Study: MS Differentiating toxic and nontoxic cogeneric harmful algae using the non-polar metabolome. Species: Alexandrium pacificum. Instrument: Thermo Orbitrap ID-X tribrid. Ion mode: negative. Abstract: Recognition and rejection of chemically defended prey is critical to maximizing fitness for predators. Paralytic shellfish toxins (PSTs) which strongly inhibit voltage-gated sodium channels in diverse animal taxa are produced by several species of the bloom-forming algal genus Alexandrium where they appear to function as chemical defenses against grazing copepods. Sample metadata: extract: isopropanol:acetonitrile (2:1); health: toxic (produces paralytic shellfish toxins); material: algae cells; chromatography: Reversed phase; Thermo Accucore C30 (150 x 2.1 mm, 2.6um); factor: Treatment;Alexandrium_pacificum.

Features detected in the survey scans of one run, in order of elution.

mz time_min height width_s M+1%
469.281 1.10 2.1e5 22 -
513.308 1.10 1.5e5 24 -
843.467 1.11 4.2e5 14 44
1113.708 1.12 8.7e5 27 -
808.494 1.12 1.9e5 7 -
1067.702 1.13 3.9e5 17 63
833.438 1.13 1.5e5 8 -
309.153 1.14 3.3e5 9 16
512.961 1.14 2.0e5 7 -
385.259 1.14 3.5e5 20 27
807.490 1.14 3.2e5 8 -
411.239 1.14 3.0e5 18 31
341.233 1.15 9.4e5 13 -
427.234 1.15 7.2e5 12 26
337.238 1.15 4.1e5 8 -
397.260 1.15 3.1e5 27 -
417.205 1.15 1.6e5 10 -
499.172 1.18 5.5e5 8 25
677.281 1.18 3.3e5 10 -
421.155 1.18 2.9e5 8 24
299.223 1.18 2.8e5 11 22
269.130 1.18 2.7e5 6 -
342.236 1.18 2.1e5 12 -
1123.650 1.18 1.6e5 7 78
275.166 1.18 1.5e5 10 -
345.183 1.18 1.5e5 16 -
367.249 1.19 5.3e5 16 -
170.833 1.19 3.4e5 27 -
801.288 1.20 4.7e5 8 37
478.833 1.20 2.8e5 9 21
707.305 1.20 1.7e5 7 47
755.298 1.20 1.5e5 11 -
297.207 1.21 5.0e5 18 -
687.310 1.21 4.1e5 9 34
1127.724 1.21 2.0e5 8 -
684.342 1.22 1.9e5 8 -
168.836 1.23 2.5e5 28 -
172.830 1.23 2.1e5 23 -
243.176 1.23 1.7e5 8 -
453.286 1.23 1.6e5 28 43
473.178 1.23 1.5e5 17 -
699.158 1.23 1.5e5 12 39
357.207 1.23 1.5e5 15 -
383.244 1.25 3.2e5 27 29
255.197 1.25 2.6e5 9 -
515.243 1.25 2.2e5 30 -
443.302 1.25 1.6e5 22 -
355.249 1.26 5.3e5 16 27
673.344 1.26 3.6e5 3 -
427.270 1.26 2.3e5 30 -
429.250 1.26 6.8e5 11 23
399.275 1.26 3.5e5 25 -
723.375 1.26 1.6e5 13 63
1114.712 1.27 6.1e5 8 -
289.181 1.27 5.0e5 14 24
453.250 1.27 3.6e5 13 -
502.339 1.27 3.4e5 6 -
413.291 1.27 2.4e5 23 -
711.318 1.27 1.9e5 8 -
437.255 1.27 1.6e5 18 44
1119.645 1.27 1.5e5 5 67
208.098 1.28 5.3e5 7 14
483.297 1.28 1.5e5 32 -
293.140 1.30 6.8e5 8 20
562.956 1.30 6.1e5 13 14
471.297 1.30 2.5e5 25 -
497.313 1.30 1.7e5 38 -
673.344 1.31 4.4e5 6 44
381.264 1.31 4.2e5 20 28
299.149 1.31 1.9e5 8 -
527.324 1.31 1.5e5 37 49
787.337 1.32 5.5e5 8 38
323.223 1.32 3.8e5 11 -
441.286 1.32 2.8e5 32 -
971.505 1.32 2.5e5 6 60
312.226 1.32 1.5e5 12 -
709.321 1.33 5.8e5 8 37
325.184 1.33 4.6e5 3 -
455.302 1.33 3.3e5 25 -
1393.701 1.33 2.5e5 6 77
833.328 1.33 2.1e5 9 56
849.307 1.33 1.6e5 6 38
307.192 1.33 1.5e5 29 -
495.334 1.34 2.5e5 23 -
343.249 1.35 3.5e5 11 24
371.280 1.35 3.2e5 13 -
327.254 1.36 8.7e5 11 25
311.223 1.36 7.8e5 17 -
415.270 1.36 3.1e5 13 36
359.222 1.36 2.5e5 15 -
485.313 1.36 2.2e5 25 -
554.333 1.36 2.1e5 9 46
511.329 1.36 2.0e5 29 -
370.268 1.36 1.9e5 13 -
411.275 1.37 2.5e5 27 30
807.436 1.37 2.2e5 4 61
553.340 1.37 1.6e5 13 -
395.199 1.37 1.9e5 22 -
546.257 1.38 4.5e5 7 -
369.264 1.39 6.1e5 22 -
536.345 1.39 4.7e5 8 24
543.282 1.39 2.1e5 8 -
357.264 1.39 1.7e5 14 -
277.145 1.40 2.5e5 7 -
401.291 1.40 2.3e5 12 30
461.255 1.40 1.8e5 9 -
467.302 1.40 1.8e5 20 -
833.403 1.41 4.1e5 7 44
461.276 1.41 2.5e5 9 -
529.258 1.41 2.5e5 9 34
1127.724 1.41 2.5e5 7 72
391.216 1.41 2.2e5 10 32
509.277 1.42 5.9e5 8 29
1065.565 1.42 3.2e5 6 56
337.238 1.42 2.6e5 10 -
499.329 1.42 2.0e5 29 -
669.258 1.43 8.0e5 7 39
293.213 1.43 7.2e5 8 23
395.280 1.43 3.5e5 19 27
507.338 1.43 3.2e5 4 -
547.251 1.43 3.0e5 6 -
558.289 1.43 2.0e5 7 -
623.268 1.44 1.0e6 8 33
415.249 1.44 3.7e5 10 29
835.467 1.44 2.3e5 6 71
572.271 1.44 2.1e5 7 32
326.187 1.45 7.0e5 5 -
821.452 1.45 4.8e5 4 45
309.207 1.45 4.3e5 8 26
547.254 1.45 2.2e5 13 -
481.272 1.45 2.1e5 9 -
453.242 1.45 1.6e5 10 -
469.030 1.45 1.5e5 12 -
593.242 1.46 4.4e5 12 -
469.237 1.46 3.9e5 12 33
317.212 1.46 2.4e5 8 -
365.269 1.46 2.2e5 9 34
533.209 1.47 2.5e5 10 43
759.451 1.47 1.6e5 7 52
321.174 1.48 6.5e5 6 16
647.185 1.48 1.5e5 9 -
612.953 1.49 6.5e5 11 21
549.266 1.49 2.9e5 7 -
315.196 1.49 2.3e5 11 27
200.859 1.49 2.1e5 15 -
558.328 1.49 2.1e5 9 44
837.483 1.49 2.3e5 5 50
481.318 1.49 1.9e5 20 44
309.174 1.50 7.7e5 7 14
721.365 1.51 4.2e5 7 36
1069.596 1.52 1.5e5 6 72
823.467 1.53 6.2e5 7 56
289.181 1.53 4.9e5 6 19
511.292 1.53 3.9e5 7 31
1018.632 1.53 3.2e5 6 58
376.249 1.53 2.6e5 6 -
275.202 1.53 1.6e5 8 -
671.274 1.54 6.6e5 7 36
422.255 1.54 6.0e5 6 23
671.349 1.54 4.0e5 7 30
536.233 1.54 3.4e5 6 35
556.349 1.54 2.7e5 8 36
1053.047 1.54 1.9e5 4 57
412.226 1.54 1.6e5 6 -
625.284 1.55 8.1e5 8 39
547.269 1.55 7.9e5 7 33
409.296 1.55 4.7e5 20 30
1055.045 1.55 2.4e5 4 48
933.434 1.55 1.8e5 6 46
405.228 1.55 1.7e5 7 -
481.281 1.55 1.6e5 9 -
574.286 1.55 1.6e5 7 -
490.243 1.56 3.2e5 6 31
772.504 1.56 2.6e5 5 55
446.313 1.57 3.7e5 7 33
481.258 1.59 3.6e5 8 32
422.230 1.59 3.0e5 4 -
1004.081 1.59 1.7e5 6 32
574.320 1.59 1.6e5 8 -
463.217 1.61 5.8e5 9 34
359.222 1.61 5.1e5 15 -
353.200 1.61 4.6e5 6 21
881.418 1.61 1.5e5 6 -
295.228 1.62 2.3e5 9 -
383.223 1.63 2.1e5 6 32
1119.645 1.63 1.5e5 6 58
707.344 1.64 2.8e5 14 43
341.212 1.65 7.8e5 12 26
293.213 1.65 2.7e5 8 25
466.295 1.65 1.6e5 7 -
249.150 1.66 2.0e5 6 -
263.166 1.66 2.0e5 8 -
298.247 1.66 1.5e5 6 -
651.300 1.67 2.7e5 7 -
417.286 1.67 1.7e5 9 -
720.344 1.67 1.6e5 8 -
435.312 1.68 6.0e5 6 30
578.248 1.68 1.8e5 4 -
618.960 1.68 1.6e5 7 -
596.336 1.70 6.7e5 7 33
